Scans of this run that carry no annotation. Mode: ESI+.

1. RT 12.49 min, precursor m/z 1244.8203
969.5015  100
755.3958  94
541.3587  46
985.4317  42
1097.5875  41
771.3095  40
327.1866  27
643.2654  27
1079.5265  24
1227.5406  24
883.5601  22
857.4097  22
429.1898  22
557.3329  17
865.4421  9
967.4640  9
753.4354  7
669.4074  4
987.4971  4
1115.6790  4
625.3618  3
839.4522  3

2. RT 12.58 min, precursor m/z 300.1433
283.2218  100
179.1613  52
215.0304  35
175.9948  25
241.1136  23
106.1446  23
81.1019  22
242.1795  18
108.0150  15
244.7649  15
157.1813  15
240.1301  14
165.0453  12
228.9122  12
213.9948  11
284.9522  11
140.0896  10
261.8466  10
135.0590  8
72.0703  6
227.0589  6
260.2144  5

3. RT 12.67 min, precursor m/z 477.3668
460.2823  100
459.4096  30
419.1708  13
416.9960  13
468.4596  9
445.4152  6
392.9364  6
364.2821  5
469.2563  5
325.2610  4
323.3455  4
391.4553  4
392.1997  3
377.1467  3
441.2621  3

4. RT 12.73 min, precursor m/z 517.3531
499.3714  100
467.4009  21
391.2244  14
331.1377  14
485.4788  14
457.3195  13
419.4290  10
433.2179  9
500.4268  7
481.4606  7
361.3184  7
435.0276  6
397.3494  6
378.2815  4
449.3984  4
377.2937  3
375.3648  3
165.0248  3

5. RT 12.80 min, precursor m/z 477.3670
460.2755  100
459.2932  66
417.2275  34
392.9137  22
418.9842  21
445.4051  14
391.7953  14
450.1834  13
370.7749  11
435.3714  9
436.7203  7
468.2489  7
123.0233  7
427.4865  6
359.0387  6
337.3744  6
235.1616  6
350.2935  5
420.0519  5
469.3043  5
351.2486  4
436.0957  4
321.3428  4
335.1779  4
403.6541  4
152.1210  4
223.2805  4
416.1141  4

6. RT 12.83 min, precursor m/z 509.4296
356.2325  100
154.0231  30
478.3993  25
492.3307  5
357.2127  5
479.3979  4
449.2368  3

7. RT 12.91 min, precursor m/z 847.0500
708.7823  100
327.3454  44
709.5177  44
328.2750  31
829.7642  21
542.3675  20
781.7755  18
782.5599  16
541.3925  13
215.1210  11
772.7608  11
762.4402  10
602.0214  9
789.1297  9
773.5729  8
473.5630  8
543.3729  7
787.4501  7
652.8693  7
756.5933  7
559.4219  7
700.6468  7
786.5417  6
456.2645  6
670.5075  6
754.9664  6
429.2673  6
557.3027  6

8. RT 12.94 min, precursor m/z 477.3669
460.3313  100
477.3714  57
459.4505  55
392.9116  26
419.2679  13
416.9276  12
392.1961  12
458.4798  12
432.6888  12
435.6732  11
235.1138  10
123.1221  9
325.2672  9
443.3443  9
445.4156  8
409.2600  8
403.3309  8
395.1386  7
217.2458  7
441.3172  7
305.1931  7
360.0191  6
337.1116  6
433.4468  6
439.8580  5
225.8001  5
345.1231  5
468.9441  5

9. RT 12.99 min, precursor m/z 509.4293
356.2223  100
154.0735  28
478.3118  27
357.2152  5
492.4061  5
491.3581  5

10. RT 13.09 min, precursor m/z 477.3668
460.2438  100
459.4517  74
419.1013  39
285.2101  36
441.1511  30
445.3787  27
417.0532  26
123.0117  26
458.3192  26
351.0419  21
323.1779  15
431.4903  15
361.1006  14
306.9414  13
301.2596  13
446.2714  12
241.1790  11
417.6855  9
435.0197  9
131.9229  9
410.7815  8
292.6806  8
236.0902  7
263.1188  7
332.1035  7
211.2571  7
169.1630  6
151.1213  6

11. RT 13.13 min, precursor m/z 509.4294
356.2177  100
478.3173  27
154.1311  27
492.3998  15
491.4484  3

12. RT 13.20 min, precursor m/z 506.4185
419.1914  100
488.3711  18
447.3335  4
489.3638  3
268.3040  3

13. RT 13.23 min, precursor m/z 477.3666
460.2787  100
459.3046  52
419.2487  22
413.2648  21
392.9973  19
436.1198  18
441.3710  17
356.2763  16
351.1707  16
221.1979  14
134.8803  13
392.0305  13
185.1851  13
316.2184  13
319.2632  11
469.2938  11
358.7311  9
164.8394  9
433.3681  9
197.1319  8
445.3180  8
390.1845  7
421.1529  6
357.0280  6
331.2014  6
365.2602  5
337.1088  5
226.1342  5

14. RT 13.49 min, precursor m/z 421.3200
276.1492  100
277.1603  94
126.9899  74
128.0154  67
295.1093  47
274.9982  40
294.1049  30
149.0475  29
86.0998  24
149.9913  24
129.0162  15
150.9196  14
72.0450  12
293.0926  7
154.9323  5
389.2784  4
339.0641  4
403.3952  3
363.0290  3

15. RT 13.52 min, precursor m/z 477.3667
459.4910  100
460.3710  99
445.5286  34
337.2596  29
419.2426  29
338.2093  25
468.9178  22
434.0324  19
294.3391  15
417.8768  14
287.2437  13
154.1317  9
357.2167  9
363.1128  9
392.8884  9
432.9398  9
221.2166  8
247.3122  8
256.2807  8
103.0505  8
279.0658  8
396.0442  6
356.4358  6
403.1129  5
361.0127  5
421.0936  5
351.3977  5
257.1858  4

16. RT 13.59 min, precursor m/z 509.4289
356.2240  100
154.0618  33
478.3189  30
357.2722  5
492.4819  3

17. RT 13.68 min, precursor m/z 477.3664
460.2230  100
337.2572  84
459.2431  78
441.1988  35
468.7886  27
417.3707  18
360.1552  16
445.2682  16
362.1886  13
367.1764  12
356.4263  10
299.2477  10
436.6668  9
434.4076  9
341.9902  9
307.3578  9
449.2722  8
346.1614  8
338.0859  8
317.3488  7
392.9194  7
285.1021  7
421.8666  6
341.1829  5
394.9136  5
301.2885  5
283.2685  5
413.1298  5

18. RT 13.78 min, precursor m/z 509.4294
356.2470  100
478.3240  32
154.0802  30
357.2201  7

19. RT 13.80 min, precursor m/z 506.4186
419.2306  100
488.4373  11
506.4200  11
489.4425  6
417.8415  5
420.8032  5
250.3121  3

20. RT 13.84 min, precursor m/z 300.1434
241.1460  100
240.1286  85
254.1140  62
214.9247  54
161.9884  51
189.8379  37
272.1782  34
270.2990  28
255.1374  27
197.2308  24
169.0287  23
245.2380  23
163.0297  21
200.2353  15
210.0903  15
241.9517  15
243.9961  9

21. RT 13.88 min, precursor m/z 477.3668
337.1331  100
460.2582  66
459.2466  31
441.9174  27
391.8297  23
338.0623  22
468.7739  20
393.1087  18
356.3323  17
445.4585  14
395.0092  14
419.1947  14
417.3211  13
420.4273  12
431.2132  9
359.0437  8
395.8975  7
287.2356  7
295.1498  7
273.2178  6
113.0055  6
365.2764  6
427.2668  6
238.2834  5
443.2867  5
345.0514  4
403.8932  4
187.0142  3

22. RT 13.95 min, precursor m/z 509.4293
356.2430  100
154.0625  34
478.3171  34
357.3103  7
491.3869  4
479.3619  3

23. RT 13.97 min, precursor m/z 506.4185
419.2274  100
488.4627  15
489.2417  10
487.6559  4
433.2625  4
420.8019  3

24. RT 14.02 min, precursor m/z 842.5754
756.6349  100
824.5048  88
757.4818  67
798.3879  64
529.6900  55
782.1738  54
722.5607  46
338.3715  38
825.2259  33
724.6346  30
522.3628  29
514.8884  24
781.1107  23
488.0327  17
783.5379  17
702.3099  16
796.2231  14
485.9545  14
666.3903  12
577.5638  9
752.3232  8

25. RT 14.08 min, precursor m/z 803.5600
219.0549  100
220.0418  77
786.3750  24
221.0537  20
785.7650  11
730.3258  8
203.0511  6
204.0062  5
183.9499  3
729.2249  3

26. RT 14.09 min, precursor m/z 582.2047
533.0573  100
236.9870  53
532.4265  12
370.9942  9
311.0191  7

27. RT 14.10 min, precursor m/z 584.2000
237.0789  100
239.0754  52
238.0795  31
313.0947  6
311.0974  5

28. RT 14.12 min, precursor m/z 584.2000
535.1333  100
237.0745  24
239.0624  15
534.5131  13
238.1185  10
373.1657  4
313.1396  4
371.1609  3

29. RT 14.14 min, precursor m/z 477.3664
477.3596  100
337.1368  99
460.2854  92
445.4202  36
459.1870  36
417.2734  34
442.2224  21
415.0795  17
441.3994  13
341.2580  10
211.1662  9
419.2818  8
240.2566  8
409.4164  7
338.1446  7
461.4629  6
431.6935  6
433.6711  6
407.2906  6
324.6698  6
403.4043  5
389.2994  5
434.9156  4
225.0429  3
450.7683  3
263.0931  3

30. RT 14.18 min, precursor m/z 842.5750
842.5820  100
756.8461  29
726.2618  25
824.7043  22
724.6057  19
783.4365  18
648.2335  16
659.6219  15
565.1134  14
760.3864  11
784.5062  8
722.3229  8
806.1527  6
753.5286  5
696.8609  4
482.5092  4

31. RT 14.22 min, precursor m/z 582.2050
533.0720  100
237.0190  45
532.3995  12
371.0255  8
311.0770  6

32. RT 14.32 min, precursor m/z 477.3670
337.1893  100
460.2937  70
445.2796  60
459.3731  59
357.0716  25
338.1179  20
441.2947  14
154.1584  14
391.8830  13
315.2743  12
272.8644  12
417.8062  11
123.0995  10
277.2490  9
431.2376  9
417.0161  9
435.3078  9
409.1443  9
413.4125  9
420.1998  8
365.1203  8
164.9706  8
421.3121  7
394.1714  7
427.3311  7
342.9179  7
395.0034  6
356.1920  6

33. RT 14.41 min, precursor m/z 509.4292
356.1989  100
154.0272  31
478.4192  27
357.1718  7
491.3591  5
492.3655  3

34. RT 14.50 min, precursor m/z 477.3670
460.2897  100
459.1561  76
337.1234  57
445.4118  49
421.4888  34
417.2446  31
315.2867  27
403.3661  27
419.1048  20
249.1063  15
282.9879  13
392.8106  11
356.3951  10
374.6729  9
240.1616  9
431.4467  8
394.9659  8
475.5582  8
291.2896  7
468.4616  7
171.1234  7
427.3713  6
136.9850  6
402.4345  6
360.1223  6
461.2813  6
306.8750  6
436.0281  6

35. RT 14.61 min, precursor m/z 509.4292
356.2901  100
478.3807  29
154.1979  29
357.2196  9
491.4400  4
479.4226  3
122.9886  3

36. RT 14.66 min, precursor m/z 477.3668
460.3518  100
459.3315  72
419.0691  35
441.3284  34
417.2935  32
337.2301  28
310.2507  28
427.3184  26
468.5271  19
445.3678  16
391.3681  15
393.1360  12
446.1873  11
239.8459  11
324.1149  11
391.9803  10
410.3509  8
285.3246  8
175.2126  8
203.2492  7
423.2292  7
405.7654  7
107.9162  6
164.8958  6
418.3934  6
123.0558  6
420.2905  6
321.2530  5

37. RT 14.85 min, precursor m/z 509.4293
356.1995  100
478.2579  28
154.0141  26
357.2097  7
479.3232  5
491.3422  3

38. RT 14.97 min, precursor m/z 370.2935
123.0406  100
154.1177  36
199.0966  28
81.0979  13
217.1486  12
97.9792  10
339.2797  9
219.1949  6
314.3070  4
310.3277  4
247.2370  4
147.1330  3
260.2886  3
288.2130  3
243.2871  3

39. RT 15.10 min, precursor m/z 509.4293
356.2545  100
478.3683  28
154.0878  27
357.3501  6
479.4482  4
123.0016  3

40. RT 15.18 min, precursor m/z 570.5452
272.2203  100
225.0838  50
254.1898  19
553.3081  17
328.2263  15
496.4578  11
134.9798  9
271.1741  9
371.1981  7
148.9893  5
123.0883  5
137.1117  5
273.1955  4
121.0707  4
158.0616  4
283.0768  4
207.0907  4
151.0699  4
253.2173  3

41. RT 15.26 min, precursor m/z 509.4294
356.1894  100
478.2931  27
154.1033  26
491.4074  4
123.1424  3

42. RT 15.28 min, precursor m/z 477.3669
460.3622  100
459.3897  71
445.5322  48
409.4581  28
441.3972  28
417.2695  19
375.8223  17
392.8515  17
418.7720  16
442.4816  15
457.2848  14
361.3068  12
323.2401  11
356.4310  11
433.1481  9
337.1802  8
224.2351  8
310.3329  8
267.2512  8
319.1996  7
150.0030  7
357.2983  6
436.3825  6
427.1075  6
387.1391  6
432.4364  6
283.3123  6
338.2982  5

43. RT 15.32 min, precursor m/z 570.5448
272.2587  100
225.1441  48
254.2635  20
328.3098  12
496.4420  12
135.0207  11
271.3312  8
149.0505  7
137.0246  6
123.0310  6
121.0037  5
207.1781  5
514.4023  5
151.0400  4
553.3307  4
158.0986  4
172.1863  4
125.0968  3

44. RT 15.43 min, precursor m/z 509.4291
356.2238  100
154.0479  30
478.4073  25
357.3595  4
479.3063  3

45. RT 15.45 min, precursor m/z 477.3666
445.3363  100
403.3879  44
460.3069  19
459.3751  12
417.2698  7
419.2251  7
358.1636  5

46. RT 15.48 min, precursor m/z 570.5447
272.2804  100
225.1026  43
254.2635  20
328.3596  14
496.4909  12
135.0189  9
514.2268  9
149.0342  8
271.3039  7
121.0096  5
137.1234  5
207.1996  5
163.1861  4
151.1589  4
123.0312  4
153.1080  3

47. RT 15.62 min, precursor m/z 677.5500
183.9966  100
184.9872  31
186.0001  13
659.4918  10

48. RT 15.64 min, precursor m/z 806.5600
183.9833  100
621.2889  27
185.0544  20
650.3948  12
537.2109  12
606.4042  7
186.0093  5
649.4037  5

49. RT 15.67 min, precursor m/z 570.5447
570.5462  100
272.3194  77
225.1792  35
254.2978  16
328.3618  10
496.5333  9
134.9779  9
149.1531  5
123.1256  5
137.0193  5
121.0699  4
151.1476  3
172.1345  3
125.1337  3
153.1198  3
163.0752  3
207.1823  3

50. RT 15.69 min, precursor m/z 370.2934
370.2914  100
123.0229  91
154.0917  39
199.0128  29
217.2314  10
98.1179  9
339.3261  8
311.3613  7
95.0677  6
149.0889  5
243.2206  4
259.2336  4
244.1451  3
135.0413  3
288.3401  3
121.0769  3

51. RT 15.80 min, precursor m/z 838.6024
802.3411  100
780.5411  36
504.2576  6
788.9196  6
698.5244  5
820.6560  4
502.1240  3
549.1278  3
792.4595  3

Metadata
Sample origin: Homo sapiens
MS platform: LTQ Velos ETD
Study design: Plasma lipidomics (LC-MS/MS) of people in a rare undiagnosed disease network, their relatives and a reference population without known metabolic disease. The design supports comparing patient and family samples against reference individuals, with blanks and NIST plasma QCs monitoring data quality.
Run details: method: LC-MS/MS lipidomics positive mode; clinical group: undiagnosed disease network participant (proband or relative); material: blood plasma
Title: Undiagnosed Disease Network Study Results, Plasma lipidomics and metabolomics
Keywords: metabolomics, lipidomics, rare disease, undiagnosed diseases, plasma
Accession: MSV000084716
